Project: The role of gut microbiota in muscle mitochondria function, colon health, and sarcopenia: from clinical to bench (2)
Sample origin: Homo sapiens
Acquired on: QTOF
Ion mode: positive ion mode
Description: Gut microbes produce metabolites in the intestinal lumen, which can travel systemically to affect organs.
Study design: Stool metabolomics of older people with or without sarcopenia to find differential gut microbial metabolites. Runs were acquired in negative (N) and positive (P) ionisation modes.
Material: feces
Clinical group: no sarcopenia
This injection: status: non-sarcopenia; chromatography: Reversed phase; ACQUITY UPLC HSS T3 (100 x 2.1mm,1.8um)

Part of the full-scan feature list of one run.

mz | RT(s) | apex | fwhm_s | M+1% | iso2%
77.039 | 186 | 3.3e2 | 2 | - | -
239.138 | 187 | 1.1e3 | 3 | - | -
230.129 | 187 | 7.8e2 | 4 | - | -
344.185 | 187 | 7.5e2 | 3 | - | -
193.084 | 187 | 4.5e2 | 49 | - | -
177.948 | 187 | 3.3e2 | 22 | - | -
232.003 | 187 | 3.2e2 | 5 | - | -
88.088 | 187 | 3.1e2 | 7 | - | -
125.026 | 187 | 3.0e2 | 3 | - | -
84.080 | 187 | 2.9e2 | 4 | - | -
130.065 | 187 | 6.0e2 | 10 | - | -
373.240 | 187 | 3.3e2 | 5 | - | -
123.081 | 187 | 2.8e2 | 2 | - | -
296.158 | 187 | 2.8e2 | 2 | - | -
183.093 | 188 | 1.5e3 | 11 | - | -
207.099 | 188 | 9.8e2 | 10 | - | -
85.065 | 188 | 3.0e2 | 3 | - | -
324.181 | 188 | 8.8e2 | 4 | - | -
386.142 | 188 | 7.1e2 | 2 | - | -
223.095 | 188 | 5.6e2 | 22 | - | -
364.160 | 188 | 4.9e2 | 2 | - | -
299.207 | 188 | 4.2e2 | 3 | - | -
330.190 | 189 | 1.7e3 | 3 | - | -
340.175 | 189 | 8.0e2 | 7 | - | -
387.156 | 189 | 5.1e2 | 2 | - | -
237.157 | 189 | 4.6e2 | 3 | - | -
350.169 | 189 | 4.4e2 | 4 | - | -
215.175 | 189 | 1.3e3 | 2 | - | -
113.060 | 189 | 5.2e2 | 19 | - | -
254.139 | 189 | 4.2e2 | 2 | - | -
199.144 | 189 | 3.4e2 | 2 | - | -
70.958 | 189 | 2.7e2 | 3 | - | -
307.114 | 190 | 2.8e2 | 6 | - | -
244.096 | 190 | 8.0e2 | 3 | - | -
328.190 | 190 | 3.9e2 | 6 | - | -
169.123 | 190 | 3.6e2 | 11 | - | -
158.096 | 191 | 1.3e3 | 3 | - | -
311.197 | 191 | 9.7e2 | 4 | - | -
331.163 | 191 | 6.1e2 | 3 | - | -
266.175 | 191 | 5.5e2 | 3 | - | -
